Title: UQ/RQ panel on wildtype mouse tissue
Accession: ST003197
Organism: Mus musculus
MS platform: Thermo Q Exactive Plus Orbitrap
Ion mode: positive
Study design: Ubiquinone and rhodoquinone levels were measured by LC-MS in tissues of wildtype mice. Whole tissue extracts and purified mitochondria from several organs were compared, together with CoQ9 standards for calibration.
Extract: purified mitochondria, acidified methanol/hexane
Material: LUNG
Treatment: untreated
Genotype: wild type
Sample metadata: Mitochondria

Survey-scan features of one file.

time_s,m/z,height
316,741.653,1.9e4
316,876.805,1.8e4
316,934.831,1.8e4
316,718.673,1.8e4
316,809.715,1.5e4
316,627.474,1.4e4
316,701.595,1.4e4
317,885.721,5.4e4
317,921.725,5.2e4
317,769.677,4.7e4
317,880.773,4.2e4
317,890.771,3.7e4
317,814.667,3.4e4
317,789.599,3.0e4
317,935.691,2.7e4
317,884.730,2.7e4
317,927.740,2.5e4
317,872.754,2.3e4
317,900.771,2.3e4
317,824.733,2.2e4
317,878.793,2.1e4
317,837.756,1.9e4
317,882.751,1.8e4
317,706.514,1.7e4
317,674.509,1.7e4
317,817.631,1.7e4
317,743.430,1.6e4
317,715.653,1.6e4
317,954.769,1.5e4
317,761.575,1.4e4
317,684.550,1.3e4
318,947.713,2.9e4
318,898.758,2.9e4
318,786.696,2.8e4
318,834.745,2.6e4
318,687.409,2.0e4
318,833.599,1.8e4
318,657.605,1.7e4
318,777.576,1.6e4
318,718.541,1.4e4
318,658.613,4.9e4
318,799.648,4.0e4
318,659.614,3.9e4
318,656.615,3.5e4
318,710.503,2.6e4
318,708.669,2.5e4
318,757.672,2.2e4
318,874.776,2.2e4
318,973.763,2.1e4
318,850.260,2.0e4
318,848.277,1.9e4
318,879.611,1.7e4
318,790.589,1.5e4
318,967.673,1.5e4
318,832.621,1.5e4
319,702.663,3.0e4
319,679.683,2.1e4
319,849.274,2.0e4
319,792.735,1.9e4
319,605.605,1.6e4
319,677.485,1.5e4
319,756.675,1.4e4
319,714.641,1.3e4
319,726.459,2.8e4
319,938.287,1.8e4
319,701.656,1.4e4
320,720.692,3.6e4
320,910.731,3.3e4
320,769.687,3.1e4
320,732.545,3.1e4
320,899.756,2.7e4
320,783.705,2.6e4
320,965.686,2.1e4
320,707.480,2.0e4
320,762.697,1.9e4
320,735.702,1.5e4
320,863.624,1.4e4
320,682.650,1.4e4
320,847.748,1.3e4
321,814.686,4.2e4
321,734.703,3.0e4
321,706.679,2.0e4
321,671.594,2.0e4
321,725.651,1.9e4
321,845.718,1.8e4
321,785.703,1.6e4
321,749.540,1.5e4
321,666.698,5.2e4
321,680.653,3.5e4
321,936.751,2.8e4
321,755.675,2.4e4
321,705.677,1.7e4
321,849.763,1.5e4
322,705.134,2.6e4
322,836.584,2.3e4
322,859.686,1.9e4
322,619.425,1.8e4
322,933.698,1.7e4
322,649.634,1.7e4
323,688.522,3.6e4
323,736.658,3.2e4
323,844.713,3.0e4
323,815.690,2.9e4
323,748.704,2.7e4
323,799.708,2.7e4
323,762.681,2.5e4
323,790.716,1.4e4
323,891.779,4.1e4
323,710.512,2.8e4
323,753.517,2.5e4
324,730.559,3.2e4
324,750.717,2.9e4
324,952.716,2.1e4
324,743.633,2.1e4
324,953.706,1.9e4
324,661.497,1.9e4
324,744.565,1.8e4
324,819.622,1.5e4
324,840.709,5.1e4
324,710.635,5.0e4
324,839.663,4.7e4
324,715.577,3.4e4
324,898.741,3.3e4
324,923.760,3.1e4
324,645.496,2.0e4
324,776.756,1.8e4
325,913.781,4.7e4
325,771.657,4.7e4
325,871.718,4.5e4
325,943.768,4.1e4
325,856.760,3.4e4
325,659.642,3.3e4
325,834.737,2.7e4
325,620.633,2.5e4
325,817.707,2.4e4
325,623.386,2.3e4
325,695.440,2.2e4
325,782.707,2.0e4
325,861.755,1.9e4
325,733.550,1.8e4
325,933.683,1.7e4
325,800.700,1.7e4
326,658.644,4.8e4
326,943.780,4.5e4
326,822.736,3.6e4
326,614.485,3.6e4
326,642.508,3.3e4
326,821.732,2.9e4
326,649.434,2.7e4
326,723.490,2.4e4
326,641.479,2.1e4
326,684.632,2.1e4
326,852.747,1.9e4
326,761.582,1.8e4
326,899.768,1.9e4
326,640.662,1.9e4
326,830.743,1.8e4
326,706.691,1.7e4
327,808.728,2.1e4
327,963.691,1.7e4
327,964.714,1.4e4
327,874.764,1.3e4
327,883.678,4.0e4
327,716.553,3.4e4
327,697.565,2.7e4
327,822.748,2.5e4
327,750.707,2.4e4
327,667.683,2.0e4
327,605.407,1.8e4
327,698.556,1.7e4
327,965.697,1.7e4
327,781.691,1.6e4
327,677.474,1.4e4
328,855.753,5.3e4
328,994.791,4.8e4
328,838.760,3.4e4
328,742.535,3.0e4
328,814.697,2.6e4
328,810.724,2.0e4
328,820.758,2.0e4
328,661.636,1.7e4
328,747.544,1.5e4
329,973.740,4.9e4
329,865.790,4.1e4
329,974.729,3.8e4
329,922.749,3.7e4
329,828.704,3.2e4
329,975.744,2.8e4
329,776.581,2.3e4
329,802.484,2.3e4
329,801.488,2.2e4
329,687.408,1.8e4
329,619.425,1.7e4
329,785.693,1.6e4
329,991.716,1.4e4
329,909.686,4.5e4
329,989.692,4.4e4
329,744.536,3.4e4
329,917.792,3.3e4
329,829.736,3.2e4
